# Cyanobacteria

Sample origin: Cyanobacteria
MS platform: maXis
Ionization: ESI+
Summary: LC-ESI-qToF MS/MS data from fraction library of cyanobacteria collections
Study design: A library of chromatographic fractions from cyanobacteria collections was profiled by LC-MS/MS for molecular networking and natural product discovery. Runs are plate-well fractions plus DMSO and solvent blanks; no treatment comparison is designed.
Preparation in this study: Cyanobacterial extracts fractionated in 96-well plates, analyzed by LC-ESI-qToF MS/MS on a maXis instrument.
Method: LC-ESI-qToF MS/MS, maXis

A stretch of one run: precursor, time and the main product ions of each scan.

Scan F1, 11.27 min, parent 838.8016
strong (>30%): 226.949 362.927 430.920 566.893 634.880 702.860
medium (5-30%): 158.961 320.869 498.901 770.869

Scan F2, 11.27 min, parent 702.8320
strong (>30%): 158.966 226.952 430.913 498.903
medium (5-30%): 159.971 265.967 286.316 362.921 566.895 699.548

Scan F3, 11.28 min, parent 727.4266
strong (>30%): 226.949 252.872 256.158 438.797 458.939 506.730 528.880 685.440 686.433 725.436

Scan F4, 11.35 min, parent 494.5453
strong (>30%): 242.283 270.315

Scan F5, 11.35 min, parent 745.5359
strong (>30%): 376.243 489.327 490.329
medium (5-30%): 158.964 200.947 226.952 377.249 430.914 461.331 491.346

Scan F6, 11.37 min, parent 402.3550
strong (>30%): 150.089 265.956
medium (5-30%): 129.987 200.948 231.080 301.118 335.172 385.359 399.205 400.302

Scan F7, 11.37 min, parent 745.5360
strong (>30%): 376.243 489.327 490.330
medium (5-30%): 226.946 265.959 329.934 358.234 377.245 430.908 491.335

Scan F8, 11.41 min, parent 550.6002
strong (>30%): 96.019 158.119 210.116 285.283 419.356 481.266 482.260 503.420 509.552 514.452

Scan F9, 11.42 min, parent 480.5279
strong (>30%): 212.152 226.957 415.394 441.299 442.301 478.276
medium (5-30%): 123.117 276.146 415.779 460.893

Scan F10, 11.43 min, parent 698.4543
strong (>30%): 158.959 226.950 362.929 566.885
medium (5-30%): 356.936 430.911 474.386 635.449 696.310 696.620

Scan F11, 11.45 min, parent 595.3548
strong (>30%): 139.076 217.109 226.951 242.929 320.874 362.930 388.850 526.277 592.660 592.909

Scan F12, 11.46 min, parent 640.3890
strong (>30%): 226.951 243.957 283.258 312.297 330.735 569.312 607.380 638.407 638.641 638.699

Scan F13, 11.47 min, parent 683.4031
strong (>30%): 175.949 186.991 226.945 268.321 269.993 301.841 321.155 352.820 362.914 614.327

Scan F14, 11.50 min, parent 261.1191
strong (>30%): 75.944 134.118 241.892 258.298 259.078 259.115

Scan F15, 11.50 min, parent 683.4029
strong (>30%): 226.951 261.107 372.277 446.361 494.554 514.802 557.369 653.271 681.440 681.507

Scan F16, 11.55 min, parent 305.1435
strong (>30%): 109.102 110.034 182.173 205.124 236.914 237.145 289.783 303.115 303.142 303.230

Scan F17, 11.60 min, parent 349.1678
strong (>30%): 160.135 217.075 218.182 253.852 290.010 347.147 347.182

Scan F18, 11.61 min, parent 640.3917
strong (>30%): 158.967 197.973 265.957 395.219 543.376 560.258 569.330 637.385 638.472 638.671

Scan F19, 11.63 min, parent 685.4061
strong (>30%): 683.240
medium (5-30%): 115.079 221.025 226.885 237.034 340.918 355.976 430.971 589.432 602.100

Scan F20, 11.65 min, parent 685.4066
strong (>30%): 226.823 683.047
medium (5-30%): 158.871 174.018 253.039 312.131 494.300 525.111 614.007 683.799

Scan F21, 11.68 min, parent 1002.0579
strong (>30%): 494.288 495.289
medium (5-30%): 226.822 294.768 362.722 430.681 431.698 496.282 522.306 634.515

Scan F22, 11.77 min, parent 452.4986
strong (>30%): 198.179 226.960 242.278 245.089 318.784 319.221 366.064 393.257 410.791 450.349

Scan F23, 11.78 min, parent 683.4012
strong (>30%): 167.097 226.952 245.124 268.830 281.096 362.922 498.916 566.904 681.407 681.448

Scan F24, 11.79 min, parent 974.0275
strong (>30%): 226.950 494.563 495.565
medium (5-30%): 362.925 430.920 496.572 566.886 702.859 770.853 838.845

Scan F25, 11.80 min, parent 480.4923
strong (>30%): 256.263
medium (5-30%): 102.092 209.045 226.947 228.230 257.266 271.339 284.286 410.094 441.303

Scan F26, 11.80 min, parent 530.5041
strong (>30%): 226.950
medium (5-30%): 158.965 241.071 325.063 362.927 420.882 447.243 473.374 527.573 528.538

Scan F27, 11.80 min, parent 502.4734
strong (>30%): 158.962 159.959 184.895 185.891 226.945 226.970 227.952 362.934 437.228 500.524

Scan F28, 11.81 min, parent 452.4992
strong (>30%): 162.912 184.888 256.314 337.824 408.333 409.338 426.354 450.232 450.283 450.743

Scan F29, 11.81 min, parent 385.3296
strong (>30%): 97.064 105.074 110.066 135.133 151.147 177.125 273.260 343.138 368.344 383.280

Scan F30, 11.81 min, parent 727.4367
strong (>30%): 685.432 686.444
medium (5-30%): 158.962 295.184 311.278 354.891 442.307 457.874 655.510 687.435

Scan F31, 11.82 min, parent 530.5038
strong (>30%): 226.955
medium (5-30%): 158.967 362.934 430.907 466.167 481.525 482.516 497.292 528.293 528.564

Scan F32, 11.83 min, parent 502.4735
strong (>30%): 164.987 184.892 226.953 227.963 275.117 437.228 447.871 499.315 500.378 500.516

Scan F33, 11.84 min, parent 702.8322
strong (>30%): 430.918 498.903
medium (5-30%): 158.964 226.952 294.938 362.929 431.916 566.893 634.880 663.456

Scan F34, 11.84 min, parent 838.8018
strong (>30%): 226.952 702.861
medium (5-30%): 158.963 173.080 265.960 362.926 430.913 566.894 634.878 772.482

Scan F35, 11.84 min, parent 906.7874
strong (>30%): 226.953 498.902
medium (5-30%): 265.962 362.930 430.927 522.591 634.885 703.884 770.848 771.864

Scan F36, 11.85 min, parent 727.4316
strong (>30%): 685.440 686.440
medium (5-30%): 687.450
weak (<5%): 226.953 688.459 725.534

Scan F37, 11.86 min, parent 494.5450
strong (>30%): 226.952 242.284 270.317

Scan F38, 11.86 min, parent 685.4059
strong (>30%): 226.951 683.436
medium (5-30%): 546.820 571.918 664.475 669.962 681.998 682.434 683.038

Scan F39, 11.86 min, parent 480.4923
strong (>30%): 228.232 256.263 257.267
medium (5-30%): 121.070 142.125 226.960 229.234 298.931 441.302 442.296

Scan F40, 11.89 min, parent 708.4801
strong (>30%): 439.204 495.268 551.328 663.454 664.458
medium (5-30%): 496.271 552.332 607.392 608.395 665.462

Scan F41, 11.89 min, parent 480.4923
strong (>30%): 228.233 256.263
medium (5-30%): 148.114 256.210 257.271 284.287 298.318 312.328 409.382 441.295

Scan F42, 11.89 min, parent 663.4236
strong (>30%): 439.205 495.268 496.267 551.326 607.388
medium (5-30%): 158.965 226.951 383.139 430.909 440.204

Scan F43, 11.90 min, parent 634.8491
strong (>30%): 226.950 362.925 430.915
medium (5-30%): 158.964 227.952 491.101 497.877 498.901 569.309 632.598

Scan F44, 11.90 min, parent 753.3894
strong (>30%): 685.436 686.442
medium (5-30%): 94.065 226.948 419.251 419.752 687.446 749.496 751.005 751.492

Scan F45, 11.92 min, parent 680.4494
strong (>30%): 439.201 495.263 551.324 663.452 664.457
medium (5-30%): 226.952 496.265 552.329 607.394 665.453

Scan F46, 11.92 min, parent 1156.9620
strong (>30%): 494.564 495.566
medium (5-30%): 226.961 496.571 497.547 499.924
weak (<5%): 498.901 685.433 770.828 855.856

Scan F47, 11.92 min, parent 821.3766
strong (>30%): 685.429 686.435
medium (5-30%): 146.124 158.963 160.114 162.126 226.952 362.935 489.339 687.443

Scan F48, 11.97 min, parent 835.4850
strong (>30%): 172.979 226.822 362.721
medium (5-30%): 158.872 174.030 430.666 498.606 566.573 634.523 702.471

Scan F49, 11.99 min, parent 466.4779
strong (>30%): 75.001 228.106 242.113 256.121 260.804 463.005 463.036 463.511 464.026
medium (5-30%): 444.099

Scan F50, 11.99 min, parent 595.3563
strong (>30%): 158.872 226.821 411.018 420.671 430.663 456.793 524.983 553.122 558.513 593.036

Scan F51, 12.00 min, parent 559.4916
strong (>30%): 190.966 193.050 197.974 266.133 298.987 323.112 489.905 556.283 557.037 557.300

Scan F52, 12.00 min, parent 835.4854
strong (>30%): 172.979 226.822
medium (5-30%): 158.876 227.825 362.719 430.676 566.560 634.516 702.462 771.045

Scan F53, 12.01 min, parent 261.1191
strong (>30%): 261.119
medium (5-30%): 259.104 259.271
weak (<5%): 90.969 188.972 190.890 198.036 241.150 259.016 259.066

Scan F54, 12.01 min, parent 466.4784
strong (>30%): 466.478
medium (5-30%): 214.220 242.238 265.958 270.277 463.254 463.284 463.756 463.769 464.267

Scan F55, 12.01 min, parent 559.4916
strong (>30%): 559.488
medium (5-30%): 226.940 277.164 393.193 420.868 441.212 498.281 515.862 556.394 557.430

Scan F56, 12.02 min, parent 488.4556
strong (>30%): 488.456
medium (5-30%): 148.990 188.092 322.166 485.271 485.511 485.669 485.770 486.471 486.761

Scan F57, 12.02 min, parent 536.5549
strong (>30%): 265.956 536.555
medium (5-30%): 129.984 226.940 282.254 284.285 320.122 492.522 534.534 534.569

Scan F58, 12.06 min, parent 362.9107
strong (>30%): 158.918 226.886
medium (5-30%): 360.121 361.026 361.056 361.129
weak (<5%): 228.889 316.111 320.200 360.998

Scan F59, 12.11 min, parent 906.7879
strong (>30%): 226.820 362.717
medium (5-30%): 158.871 430.665 566.557 567.573 634.525 702.452 904.051 904.150

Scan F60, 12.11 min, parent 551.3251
strong (>30%): 508.249
medium (5-30%): 158.879 202.994 299.147 427.084 430.652 464.247 464.314 480.991 509.255
